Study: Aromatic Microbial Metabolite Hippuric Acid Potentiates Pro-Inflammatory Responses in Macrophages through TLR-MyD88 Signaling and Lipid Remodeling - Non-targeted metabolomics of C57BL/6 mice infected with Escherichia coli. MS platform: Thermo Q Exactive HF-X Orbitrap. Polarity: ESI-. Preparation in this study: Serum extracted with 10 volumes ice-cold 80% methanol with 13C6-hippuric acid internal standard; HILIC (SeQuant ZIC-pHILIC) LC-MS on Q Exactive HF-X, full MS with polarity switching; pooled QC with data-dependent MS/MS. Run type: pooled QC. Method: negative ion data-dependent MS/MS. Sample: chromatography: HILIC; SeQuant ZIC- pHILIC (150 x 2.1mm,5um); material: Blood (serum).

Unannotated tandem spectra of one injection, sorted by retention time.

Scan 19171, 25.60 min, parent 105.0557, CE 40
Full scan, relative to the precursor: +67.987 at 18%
50.5009 / 999; 55.1053 / 800; 60.0820 / 751
60.8545 / 824

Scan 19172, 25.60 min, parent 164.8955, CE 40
74.9907 / 103; 76.0165 / 34; 106.0928 / 32
121.0295 / 405; 136.0530 / 54; 147.8925 / 44
149.0095 / 886; 164.8956 / 999

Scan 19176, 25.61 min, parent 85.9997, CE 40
51.7691 / 55; 54.1658 / 55; 62.5656 / 47
70.7709 / 46; 75.1610 / 49; 85.9997 / 999

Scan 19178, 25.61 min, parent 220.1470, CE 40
52.9138 / 12; 55.0363 / 12; 55.0389 / 12
55.0470 / 11; 66.0591 / 12; 125.0699 / 12
148.0532 / 65; 177.1285 / 11; 205.1237 / 314
220.1471 / 999

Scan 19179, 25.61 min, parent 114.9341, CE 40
58.6563 / 31; 83.8001 / 25; 97.9313 / 302
114.9341 / 999

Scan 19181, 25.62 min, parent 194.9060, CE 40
107.0138 / 68; 116.9280 / 48; 117.9289 / 57
125.0238 / 52; 135.0090 / 316; 153.0067 / 42
153.0193 / 70; 159.0418 / 32; 160.8923 / 54
177.8954 / 740; 178.9032 / 121; 181.0019 / 999

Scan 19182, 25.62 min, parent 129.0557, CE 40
59.7159 / 939; 62.7291 / 830; 69.2142 / 999
76.1727 / 958; 84.2963 / 974; 90.3299 / 970
116.6712 / 835

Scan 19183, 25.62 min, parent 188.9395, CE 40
52.0322 / 98; 56.9956 / 730; 59.9852 / 131
102.0559 / 126; 103.0590 / 100; 178.1502 / 92
188.9394 / 999

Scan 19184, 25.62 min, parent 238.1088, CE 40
116.9290 / 589; 159.8944 / 999; 194.1189 / 779
194.9064 / 682

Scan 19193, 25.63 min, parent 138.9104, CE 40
109.0251 / 295; 115.9207 / 999; 138.9107 / 539

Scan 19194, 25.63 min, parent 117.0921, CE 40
99.9258 / 999

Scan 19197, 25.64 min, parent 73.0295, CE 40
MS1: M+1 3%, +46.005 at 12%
55.0784 / 19; 73.0295 / 999

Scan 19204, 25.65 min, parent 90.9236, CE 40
59.9672 / 75; 74.9908 / 999; 90.9237 / 125

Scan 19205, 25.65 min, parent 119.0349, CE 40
101.9240 / 603; 102.9233 / 999

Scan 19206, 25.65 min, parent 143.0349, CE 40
59.0709 / 887; 59.7044 / 789; 60.6646 / 765
73.4174 / 999; 74.6641 / 943; 136.6480 / 804

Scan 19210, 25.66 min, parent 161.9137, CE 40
61.9882 / 32; 115.9208 / 999; 161.9134 / 144

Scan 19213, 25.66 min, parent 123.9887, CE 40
51.1453 / 999; 86.8698 / 840; 90.0625 / 828
94.6016 / 856

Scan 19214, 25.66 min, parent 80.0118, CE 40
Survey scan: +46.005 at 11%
61.9884 / 999; 62.0407 / 562; 70.7409 / 544

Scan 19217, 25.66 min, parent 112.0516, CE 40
52.2747 / 204; 53.9284 / 198; 89.1383 / 215
112.0514 / 999

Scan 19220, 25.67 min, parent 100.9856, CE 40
56.9957 / 999; 59.4617 / 497; 67.5996 / 479
90.5129 / 509

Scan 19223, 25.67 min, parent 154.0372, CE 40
54.0178 / 37; 55.9973 / 44; 61.9883 / 58
66.0096 / 81; 85.0044 / 672; 88.0003 / 181
127.0262 / 999; 154.0370 / 198

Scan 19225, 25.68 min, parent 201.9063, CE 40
59.3693 / 33; 60.5678 / 36; 69.8037 / 38
82.5370 / 40; 99.9259 / 57; 116.9286 / 999
119.1199 / 39; 120.3937 / 37; 154.2651 / 51

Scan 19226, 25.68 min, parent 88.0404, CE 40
52.8720 / 735; 55.6071 / 669; 56.3016 / 663
62.4890 / 773; 76.6679 / 698; 88.0407 / 999

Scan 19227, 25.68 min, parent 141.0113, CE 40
51.1419 / 305; 51.3393 / 261; 104.7163 / 336
108.1225 / 274; 141.0118 / 999

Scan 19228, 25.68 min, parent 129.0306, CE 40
53.8299 / 798; 53.8516 / 828; 61.7864 / 767
104.8143 / 845; 123.7078 / 999

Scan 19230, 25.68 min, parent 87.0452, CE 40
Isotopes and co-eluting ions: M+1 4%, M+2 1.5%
56.0064 / 32; 66.4439 / 34; 77.5952 / 36
87.0452 / 999

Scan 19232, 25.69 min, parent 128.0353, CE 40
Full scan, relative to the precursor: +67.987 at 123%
57.5117 / 575; 66.9392 / 542; 84.7496 / 514
85.2177 / 560; 98.0994 / 605; 128.0353 / 999

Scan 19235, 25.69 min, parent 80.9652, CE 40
78.9591 / 100; 80.9653 / 999

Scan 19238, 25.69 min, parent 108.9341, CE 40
60.4080 / 373; 75.7807 / 339; 90.9236 / 999
92.9604 / 394

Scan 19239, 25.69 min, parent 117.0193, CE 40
99.9259 / 999

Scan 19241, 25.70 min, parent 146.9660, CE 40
50.0676 / 90; 54.7056 / 94; 61.1230 / 97
61.9882 / 999; 81.6374 / 104; 98.0939 / 105
110.5958 / 103; 126.4096 / 97; 131.6020 / 94

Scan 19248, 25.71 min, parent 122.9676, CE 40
51.5612 / 334; 66.3486 / 324; 71.7953 / 422
78.9590 / 999

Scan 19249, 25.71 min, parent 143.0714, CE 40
52.7135 / 923; 52.8847 / 943; 98.3309 / 999
121.3424 / 961

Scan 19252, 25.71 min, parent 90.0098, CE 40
64.7269 / 10; 65.2479 / 12; 65.9514 / 11
77.6257 / 12; 86.1361 / 11; 90.0098 / 999

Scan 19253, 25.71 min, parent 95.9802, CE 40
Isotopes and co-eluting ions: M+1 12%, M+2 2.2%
77.9697 / 999; 95.9803 / 341

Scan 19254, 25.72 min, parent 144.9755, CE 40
54.9531 / 779; 66.2978 / 964; 78.5692 / 999
78.8342 / 831; 99.0811 / 940; 119.5974 / 818

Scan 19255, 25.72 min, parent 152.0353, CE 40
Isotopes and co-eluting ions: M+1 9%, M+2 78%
122.0372 / 313; 152.0353 / 999

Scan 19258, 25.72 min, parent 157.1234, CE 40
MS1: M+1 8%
57.3154 / 898; 91.4477 / 690; 107.0626 / 702
118.6510 / 686; 126.8018 / 999; 137.8332 / 872

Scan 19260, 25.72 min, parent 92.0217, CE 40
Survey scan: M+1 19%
62.5301 / 123; 74.9905 / 175; 75.9903 / 999
80.1519 / 139; 84.8985 / 153

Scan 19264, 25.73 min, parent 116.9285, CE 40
58.6079 / 39; 65.7325 / 41; 66.3313 / 35
100.9260 / 999

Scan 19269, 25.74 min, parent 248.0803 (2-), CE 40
55.9876 / 62; 58.5647 / 41; 61.9882 / 94
66.5712 / 52; 79.9572 / 101; 136.0499 / 55
150.5154 / 46; 176.9942 / 110; 184.0017 / 860
184.5057 / 134; 207.5196 / 49; 248.0801 / 999
271.7441 / 54; 282.7455 / 56; 481.0161 / 61

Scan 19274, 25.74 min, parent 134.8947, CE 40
59.0184 / 35; 99.9260 / 46; 100.0008 / 29
107.0495 / 35; 134.8947 / 999

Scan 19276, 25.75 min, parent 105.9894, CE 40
55.8049 / 246; 59.9964 / 968; 78.3338 / 210
78.9590 / 999; 89.9225 / 226

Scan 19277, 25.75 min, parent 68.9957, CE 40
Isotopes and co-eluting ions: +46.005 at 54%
58.2157 / 97; 68.9957 / 999

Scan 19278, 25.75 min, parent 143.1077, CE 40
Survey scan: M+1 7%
70.2513 / 999; 71.5490 / 991; 85.5980 / 919
88.2239 / 911; 118.3712 / 856

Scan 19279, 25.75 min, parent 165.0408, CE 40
74.9904 / 68; 121.0294 / 398; 136.0522 / 40
147.8924 / 101; 149.0095 / 999; 150.0323 / 46
165.0421 / 188

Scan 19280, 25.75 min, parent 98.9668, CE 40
57.0345 / 999

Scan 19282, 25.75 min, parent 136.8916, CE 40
65.0014 / 142; 93.0343 / 88; 117.0166 / 109
136.8919 / 999

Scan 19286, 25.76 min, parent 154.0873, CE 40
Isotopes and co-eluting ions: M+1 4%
61.9884 / 94; 66.0098 / 48; 85.0044 / 586
87.1064 / 42; 88.0004 / 165; 91.0293 / 43
102.0311 / 58; 110.0611 / 46; 124.0721 / 44
127.0262 / 999; 154.0873 / 957

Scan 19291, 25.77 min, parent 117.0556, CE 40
99.9258 / 999

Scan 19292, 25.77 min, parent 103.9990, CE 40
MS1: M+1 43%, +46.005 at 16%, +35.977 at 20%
59.1946 / 886; 59.2632 / 999

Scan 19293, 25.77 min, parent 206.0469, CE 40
52.9324 / 39; 79.9574 / 229; 87.9583 / 40
98.9437 / 46; 151.8338 / 43; 152.8926 / 49
166.0546 / 999; 175.8819 / 41

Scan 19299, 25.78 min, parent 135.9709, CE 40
80.9653 / 184; 91.9236 / 189; 109.9419 / 245
135.9712 / 999

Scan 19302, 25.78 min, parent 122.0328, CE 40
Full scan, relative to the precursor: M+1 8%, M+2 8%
52.9449 / 921; 57.1143 / 999

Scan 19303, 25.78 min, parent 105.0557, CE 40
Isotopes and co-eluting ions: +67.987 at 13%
59.8486 / 823; 63.6682 / 810; 78.4380 / 999

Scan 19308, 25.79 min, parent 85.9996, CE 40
52.9223 / 36; 53.9939 / 39; 60.0103 / 35
62.0098 / 28; 62.0450 / 34; 63.0431 / 39
69.9321 / 36; 70.8855 / 34; 79.9665 / 37
82.0315 / 33; 85.9996 / 999

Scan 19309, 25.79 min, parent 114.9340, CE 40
71.0139 / 31; 97.9314 / 303; 114.9341 / 999

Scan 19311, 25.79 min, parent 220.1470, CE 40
68.8975 / 10; 148.0530 / 77; 205.1235 / 272
205.1453 / 13; 220.1478 / 999

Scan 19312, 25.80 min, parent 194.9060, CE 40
79.0185 / 31; 107.0137 / 48; 117.9288 / 66
125.0244 / 45; 135.0087 / 344; 153.0190 / 93
160.8926 / 41; 177.8954 / 752; 178.9035 / 113
181.0018 / 999

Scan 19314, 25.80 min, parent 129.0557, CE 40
59.9316 / 897; 63.6847 / 926; 72.0797 / 999
75.5900 / 902; 82.7330 / 835; 84.4394 / 923
127.3860 / 849
